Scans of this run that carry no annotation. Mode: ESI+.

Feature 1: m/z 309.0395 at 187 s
129.0992:85 130.0303:17 159.0836:9 172.1025:21 175.1653:26 176.1252:97 177.1340:27 196.0857:9 205.2339:14 218.0080:89 219.1245:32 219.9927:14 221.0802:40 233.1140:30 239.0179:72 240.1793:30 251.1691:20 263.2136:31 273.3344:18 277.1982:14 290.2001:24 291.1913:100

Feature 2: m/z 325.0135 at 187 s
149.1109:17 174.1492:100 207.8946:21 313.8656:19

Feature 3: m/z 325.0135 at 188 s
99.0246:10 109.1235:8 123.0334:12 135.0487:8 174.2006:12 192.0717:15 194.9756:9 211.0859:13 235.1761:12 237.0987:13 247.3055:8 251.1424:18 254.1369:11 255.1501:18 265.0927:28 267.1616:27 279.1191:24 283.0983:8 289.2154:12 306.2014:28 307.1637:100 308.2348:15

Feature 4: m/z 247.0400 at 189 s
123.9684:100 165.1329:2 173.0795:2 177.1337:3 186.9740:3 206.2592:11 214.8554:2 219.1329:5

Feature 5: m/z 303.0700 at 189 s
259.0634:4 260.0668:23 261.0602:100 303.0709:66

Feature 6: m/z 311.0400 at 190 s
84.9701:11 128.0369:37 130.9346:11 159.0861:5 163.0491:5 164.0196:6 174.0665:87 178.0699:16 181.1968:14 187.2280:5 209.0012:5 217.2609:10 223.0966:9 237.1320:11 246.9951:8 251.0686:32 252.2198:11 265.3097:18 275.2106:32 283.1441:13 293.0964:100 294.2947:12

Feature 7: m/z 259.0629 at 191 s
97.1349:4 99.0794:7 109.0858:3 124.0228:6 135.0122:8 147.1524:2 161.0695:10 169.0137:3 173.0229:59 194.9524:2 196.0682:2 199.0289:21 200.1938:5 202.8920:12 214.2595:21 215.1526:8 217.2714:9 227.2372:13 231.0355:11 240.2749:12 241.1845:100

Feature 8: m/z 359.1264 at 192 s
95.0764:7 137.0839:25 155.0029:34 155.9752:13 193.1673:10 197.1872:16 241.2662:12 247.1228:12 249.2305:7 259.0924:14 271.1521:16 283.1939:11 285.1110:24 298.1742:14 299.2613:82 300.1114:25 323.2812:32 325.2270:11 331.1665:9 340.2161:13 341.2267:100 342.1629:43

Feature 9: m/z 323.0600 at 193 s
115.0139:7 117.0546:37 152.9684:7 168.9980:8 175.0403:39 179.0884:9 189.2251:7 195.0822:6 207.2120:12 222.2268:7 233.2063:25 235.1851:9 252.0461:10 253.0731:12 263.1654:16 265.2835:24 277.2359:23 281.0857:16 287.1484:13 291.1821:17 304.1238:14 305.1904:100

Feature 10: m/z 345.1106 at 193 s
125.8928:47 128.0078:61 146.0950:52 197.0791:82 207.2557:51 258.8221:52 284.2584:100

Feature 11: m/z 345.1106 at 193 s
123.0842:30 131.0790:10 136.9670:16 137.8315:13 171.0770:11 179.1207:13 181.0388:12 205.1058:17 213.0334:10 271.2969:51 275.3427:11 283.2258:10 285.1340:22 286.2368:9 287.2219:10 294.9527:12 301.9620:11 303.3668:18 309.2972:13 313.2481:26 327.2615:100 328.0973:18

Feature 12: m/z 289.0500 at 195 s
245.0477:3 246.0511:12 247.0445:100

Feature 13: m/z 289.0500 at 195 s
245.0373:10 246.0415:45 247.0111:100 248.0342:6 256.9883:8 271.0214:4

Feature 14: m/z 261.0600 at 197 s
97.9990:12 123.1198:3 151.1306:29 182.9888:13 196.2220:19 198.2126:5 200.1011:4 201.1757:9 202.0534:30 204.9386:46 215.2310:39 229.0560:16 230.9897:4 243.2476:100 244.0274:32

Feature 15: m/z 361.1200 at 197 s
120.1460:7 121.8979:4 125.0407:5 187.1718:9 209.1641:5 218.2727:10 226.7561:11 229.9160:10 234.1941:10 244.9094:7 276.0343:5 277.1796:27 296.1885:6 300.3655:22 301.1454:42 303.3658:15 305.9892:4 313.0509:5 317.2713:11 325.2593:13 343.0981:100 344.2239:5

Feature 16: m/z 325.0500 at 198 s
99.0759:58 117.0998:5 123.0106:9 124.0554:5 170.0575:5 171.1319:5 174.1041:11 195.0224:7 219.1129:6 237.0814:15 239.2282:7 240.1895:5 265.2089:63 267.2054:5 271.2029:5 277.1212:8 279.3309:9 280.2702:7 283.2531:12 289.2736:17 307.0594:100 308.1545:20

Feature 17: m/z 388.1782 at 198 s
88.0739:28 95.1309:3 223.1139:3 276.2286:3 285.2539:3 303.1361:17 309.1350:3 314.2994:3 320.1129:3 325.2180:6 328.2019:3 329.2001:3 331.0710:3 338.9713:3 352.3230:6 353.2167:3 356.1684:6 370.3263:21 371.1675:100 373.0096:4 380.1710:7 386.1091:2

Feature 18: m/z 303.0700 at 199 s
259.0630:3 260.0669:15 261.0602:100 303.0709:66

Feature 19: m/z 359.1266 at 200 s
111.1061:10 151.1140:4 184.0324:14 210.9187:3 231.2228:5 239.1495:5 246.1208:5 256.9197:5 263.3204:15 271.1384:21 277.3276:9 283.1155:4 286.9718:17 288.1570:13 289.3580:4 299.2343:19 300.2971:4 313.2432:6 314.9598:4 327.2288:10 341.3031:100 342.1246:9

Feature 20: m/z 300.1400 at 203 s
259.0632:100

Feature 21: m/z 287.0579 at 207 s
159.1020:3 177.0509:13 181.2175:2 187.1385:2 201.0559:3 227.0793:6 228.9686:2 241.0923:6 245.0352:100 246.1823:8 259.1208:8 269.2666:32 270.0848:4

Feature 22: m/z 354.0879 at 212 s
103.0560:12 118.9406:38 175.2025:6 195.1010:4 204.1418:18 230.1453:8 231.1596:39 235.9931:86 236.7561:7 265.2242:4 270.0734:4 282.2457:5 293.2637:4 294.2833:5 295.1472:13 313.0868:7 319.3980:6 320.1020:23 321.1546:100 322.2940:8 336.3218:30 337.2220:15

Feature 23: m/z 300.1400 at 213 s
93.0441:4 109.0756:3 114.1078:4 165.0578:4 168.0908:13 198.0577:7 215.8974:2 222.2158:2 226.1942:3 227.2433:3 240.1609:7 254.2055:3 255.0928:3 256.0792:3 259.0236:100 260.1397:7 265.2743:4 268.2172:3 282.2866:35 283.1843:51

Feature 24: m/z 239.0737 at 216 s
126.9251:100 132.9378:6 137.0894:4 141.0938:5 142.0317:3 143.9538:33 147.9781:3 163.1038:3 166.0179:25 167.0341:14 168.0178:62 169.0152:4 179.1288:14 181.1552:4 191.1198:7 193.0770:5 194.0225:5 203.2223:4 211.0284:67 211.9794:9 221.0567:28 222.0843:8

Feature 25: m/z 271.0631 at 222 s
100.8995:5 113.1151:11 123.0302:14 127.1314:5 140.9251:6 155.1001:9 165.0204:6 171.0797:7 197.1269:12 209.0800:5 211.2446:21 228.2080:12 229.0535:5 230.1166:9 234.2203:4 235.1426:16 237.1883:18 239.1429:9 243.1920:8 253.1271:100 254.1669:5 257.7718:10

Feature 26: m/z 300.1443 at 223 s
90.1201:7 113.9073:3 124.1454:3 140.0000:3 160.0350:13 170.9568:6 177.1909:4 191.2201:3 207.9972:11 218.1389:8 222.0294:7 225.0368:4 225.9786:10 237.0525:5 243.2457:7 249.2438:4 253.2961:6 254.0906:9 259.0003:100 266.0694:3 282.1207:63 283.1288:42

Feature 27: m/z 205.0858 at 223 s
104.0699:7 105.0745:4 106.1091:3 121.1014:5 134.9973:3 135.1174:4 136.0751:7 138.9922:4 147.1165:3 149.1328:4 154.0385:3 159.1176:3 159.9303:2 164.0403:6 177.0919:6 182.9646:4 187.1109:4 187.1476:4 195.0874:3 205.0886:100

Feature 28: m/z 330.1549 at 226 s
124.1086:5 138.0065:3 144.9839:9 186.0935:35 187.1749:5 207.1180:100 227.8555:4 244.9411:3 252.1446:11 253.1055:11 254.1127:30 256.1171:5 270.3198:6 271.3095:9 272.1846:12 282.2234:3 287.2547:4 295.1717:3 298.1397:4 302.9142:6 312.1198:20 313.2945:18

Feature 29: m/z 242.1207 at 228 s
98.0076:5 109.1050:4 110.0606:7 114.0354:6 152.9429:7 155.1310:5 167.1616:4 169.1557:5 182.1228:11 183.0934:5 189.0647:4 196.0488:5 197.1273:3 198.0670:4 200.1335:6 200.8688:4 205.0322:3 206.1195:7 207.2182:7 223.1721:7 224.0803:100 225.1040:53

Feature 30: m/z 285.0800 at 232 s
98.9730:6 109.1239:10 123.0339:12 127.1655:7 155.1125:14 157.1632:9 159.0958:6 164.0522:7 165.0761:7 187.1133:16 197.0027:13 211.2076:42 212.0541:7 223.0015:14 225.2068:19 229.1387:21 242.1755:8 243.1101:28 249.0697:9 253.2307:8 267.1804:100 268.1221:6

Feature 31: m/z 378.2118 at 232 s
138.9929:10 144.0627:4 148.9887:3 225.0519:2 256.8900:9 262.3204:2 265.9915:2 318.9012:6 327.9088:2 328.8408:11 336.9115:25 337.9166:3 338.0302:4 338.8336:5 354.9232:100 355.9255:10 360.1113:3 360.2888:2 364.9195:23

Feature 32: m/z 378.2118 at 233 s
97.0665:13 98.9682:27 100.9413:22 111.0100:40 112.9942:33 115.0996:32 123.0299:28 137.1246:20 248.0746:18 279.7359:15 292.9761:20 296.1572:22 311.3292:18 318.1733:27 336.2656:18 337.0115:74 338.0187:12 343.1998:29 346.3085:100 354.8004:20 359.9792:80 361.0170:60

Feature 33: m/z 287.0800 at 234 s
147.0989:3 156.0392:1 177.0676:2 245.0478:32 255.0682:2 259.0813:1 287.0767:100

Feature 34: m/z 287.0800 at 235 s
116.9823:15 146.9960:32 165.1629:11 175.1752:6 177.0457:40 183.2066:5 185.1885:6 189.1404:9 211.0277:5 213.1237:14 213.9179:9 227.1772:18 229.2686:5 230.0681:6 241.1829:11 244.2447:5 244.9818:100 246.0672:9 255.0400:60 259.1401:9 268.2424:7 269.1432:48

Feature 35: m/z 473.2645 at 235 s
90.1091:12 108.8993:12 128.1638:13 133.0549:11 142.9473:15 164.9296:21 167.8391:11 188.9933:14 328.0265:13 357.1487:52 371.1623:100 375.0080:37 409.1749:98

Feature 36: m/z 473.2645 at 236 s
123.0542:13 285.0850:20 341.2930:17 343.2151:13 353.3131:12 357.2406:18 371.2243:31 372.0979:10 375.0888:26 388.1888:9 409.1259:9 413.1552:24 415.0279:33 417.2511:23 429.2304:15 431.8395:23 437.3378:20 438.3188:9 454.3163:9 455.2657:100 456.2007:23 463.9384:8

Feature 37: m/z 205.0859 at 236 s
104.0708:4 120.9822:3 135.9945:2 138.9939:4 149.0972:3 149.1319:4 161.0965:3 163.1110:4 177.0919:3 179.1683:3 187.0738:3 187.1123:4 187.1481:3 205.0882:100

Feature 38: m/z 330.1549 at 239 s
145.0728:5 169.0378:3 186.0142:25 187.1763:7 207.1061:100 253.1541:7 254.0710:6 255.2938:4 257.1483:3 258.3119:3 259.1024:4 267.1662:6 268.2234:13 269.1828:10 270.1848:31 272.1577:15 284.2698:6 294.3565:6 301.3026:4 311.2642:3 312.3891:18 313.2524:58

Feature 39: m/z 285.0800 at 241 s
125.0650:7 126.0320:5 139.0281:7 148.9857:7 153.1219:6 155.1736:5 165.0623:10 170.8789:5 176.9164:6 179.1926:5 181.1405:11 209.0676:9 211.0919:10 219.0655:5 225.0857:26 226.1938:9 227.1366:6 239.2122:13 241.1587:8 249.0197:27 255.0983:9 267.1958:100

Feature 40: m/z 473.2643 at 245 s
122.1005:13 236.2202:16 267.2210:12 330.2907:18 339.2846:29 341.3468:18 353.3730:50 371.1019:66 373.1823:13 386.2195:20 399.1801:13 409.1895:27 412.9688:44 413.8954:13 415.1720:61 417.2129:18 435.4583:18 438.2472:39 441.3265:13 454.6988:24 455.3761:100 456.2853:41

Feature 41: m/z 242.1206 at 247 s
101.9803:24 110.0638:33 110.9944:12 124.8839:17 135.0121:44 137.1556:9 139.1400:49 143.0471:12 148.0812:11 183.0601:59 185.8626:16 196.0795:14 198.0843:12 198.8745:24 200.2067:100 201.0212:38 206.2581:20 210.2394:47 211.9318:34 214.1804:26 226.1775:28 234.7773:34

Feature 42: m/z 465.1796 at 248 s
331.0231:5 377.0552:3 387.0956:61 408.0942:3 409.0310:46 433.0741:100 447.2452:2

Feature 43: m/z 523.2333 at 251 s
279.8823:8 316.1044:8 362.2257:9 362.8404:42 380.8555:16 387.1914:11 433.1540:19 442.8090:60 460.8180:100 465.1726:17 465.5522:9 474.7891:8 478.8285:11 486.7385:14 508.7246:9

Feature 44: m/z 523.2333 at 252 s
223.2294:8 279.0414:4 281.2006:5 283.1522:4 339.2757:5 391.2744:4 403.0622:6 424.4074:4 425.0347:14 433.1958:5 449.2935:7 459.5377:5 462.3890:5 463.1340:6 464.2350:11 465.0948:100 467.0461:5 477.2715:5 486.8889:9 504.6053:26 505.2959:37 506.2152:7

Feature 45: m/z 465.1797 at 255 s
331.1366:4 377.0999:3 387.1772:63 408.1635:5 409.1073:47 433.1348:100

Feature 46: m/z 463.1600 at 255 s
275.0081:17 351.0395:19 407.1022:100 463.1646:35

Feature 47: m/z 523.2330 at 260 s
111.0836:3 244.2717:3 247.1678:2 280.2471:2 364.8940:3 385.1699:2 386.9685:3 403.1709:6 419.2144:3 425.0390:8 435.0859:3 463.1598:18 465.1248:100 466.5166:3 479.2457:3 487.1495:8 493.5201:3 496.6924:2 504.6136:15 505.3879:12 514.3004:3 517.0129:3

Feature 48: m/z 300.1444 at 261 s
86.0203:7 118.0317:12 137.0134:14 156.0415:6 168.1336:17 212.2453:6 215.1334:22 225.2589:12 228.7836:14 230.2659:7 245.1140:7 252.1986:17 253.1960:13 254.1890:85 258.2665:7 259.1534:70 264.2835:5 265.1842:24 272.3256:10 282.2609:87 283.1682:100 300.1483:99

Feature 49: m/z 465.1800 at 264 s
331.0885:5 377.1029:3 387.1204:65 408.1491:7 409.0702:31 433.0911:100

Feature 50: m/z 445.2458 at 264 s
135.0296:7 145.1038:12 235.0677:6 243.7704:7 275.0449:8 289.2176:8 300.1440:20 305.8538:7 324.2510:8 364.8384:9 368.7098:6 445.2441:100

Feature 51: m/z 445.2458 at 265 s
191.0892:5 214.1197:4 223.2534:4 255.0880:6 297.2175:6 325.0085:5 333.2358:5 341.0807:5 347.0061:8 357.0838:5 358.9751:4 360.0352:8 368.2922:5 385.4539:9 387.1298:7 404.0364:5 404.7704:5 409.2758:8 427.1106:67 428.1464:16 428.9799:100 436.7375:11

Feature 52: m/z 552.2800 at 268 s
185.1022:6 195.0162:8 283.3217:6 327.2555:11 385.1807:6 393.0264:8 463.0667:6 464.2758:8 465.0598:100 489.1656:7 491.0489:6 492.2677:7 493.1282:6 494.2007:10 506.5087:6 516.1573:6 533.3163:6 534.3604:17 535.2862:7 536.0519:7 543.1014:16 544.0431:7

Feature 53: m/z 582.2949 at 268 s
146.8934:11 171.0603:8 193.9769:9 229.7418:8 366.3456:8 369.1825:25 439.1309:57 495.1920:100

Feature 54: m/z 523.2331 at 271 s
260.1317:3 277.0977:7 306.9991:6 339.3003:6 355.1198:3 387.1422:3 403.2345:3 419.2896:3 423.2537:5 425.0439:5 429.2963:3 438.2599:3 462.9640:9 463.9417:3 465.1115:100 467.4077:4 479.2466:3 485.1632:4 487.2683:4 504.2220:4 505.3396:29 506.2643:3

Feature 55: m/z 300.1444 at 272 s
90.0980:8 123.0212:7 140.0264:7 159.9991:6 164.8502:5 168.2085:14 176.1815:5 180.2142:4 193.2227:12 207.1313:6 225.2425:4 237.2036:9 238.1263:9 240.1214:18 252.7555:5 255.2054:8 259.1162:17 264.0647:9 272.2411:25 282.1835:88 283.1493:100 287.7645:6

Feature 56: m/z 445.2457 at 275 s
220.8700:11 284.7696:13 299.2120:12 313.1879:8 333.0984:8 341.0614:14 343.0490:7 346.9152:11 356.2611:9 357.3364:11 359.9227:8 369.3352:17 371.1094:16 385.1237:35 387.2524:12 389.1224:9 399.3617:8 403.3282:12 409.7387:11 427.2241:80 429.0627:100 436.8465:9

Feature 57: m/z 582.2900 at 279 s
97.9110:24 173.9005:25 276.9750:26 301.8196:26 380.8151:25 495.1892:100 536.8794:28

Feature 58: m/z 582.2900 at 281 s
221.1808:5 249.2184:5 310.1914:5 380.3239:5 409.1136:6 463.1883:5 484.3283:18 485.1342:35 493.4130:6 495.1441:100 497.0664:17 506.3210:7 519.0372:9 521.5527:9 522.3325:7 524.2366:23 538.4067:6 541.2197:7 555.2446:8 564.3723:18 565.2744:34 573.3460:5

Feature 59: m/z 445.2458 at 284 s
123.0542:10 179.0490:7 202.8103:11 220.8984:12 223.1624:8 280.0657:7 315.0072:9 333.1625:47 343.0804:12 347.1693:12 360.0385:13 367.2177:7 385.2110:21 385.9024:8 387.1598:24 389.2159:11 400.1256:6 408.7929:9 427.2244:70 428.1682:20 429.0997:100 436.8874:22

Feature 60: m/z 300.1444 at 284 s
124.0537:6 146.1064:8 152.1590:10 165.0318:6 166.9402:7 168.1035:7 194.1823:8 196.0108:12 199.1790:13 212.1592:15 226.0442:12 235.9507:12 238.2661:7 239.0939:10 240.0938:27 241.9116:7 243.0952:12 256.2133:10 258.8615:31 268.1648:19 282.2952:93 283.2290:100

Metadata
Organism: Homo sapiens
Mass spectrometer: LTQ Velos ETD
Sample: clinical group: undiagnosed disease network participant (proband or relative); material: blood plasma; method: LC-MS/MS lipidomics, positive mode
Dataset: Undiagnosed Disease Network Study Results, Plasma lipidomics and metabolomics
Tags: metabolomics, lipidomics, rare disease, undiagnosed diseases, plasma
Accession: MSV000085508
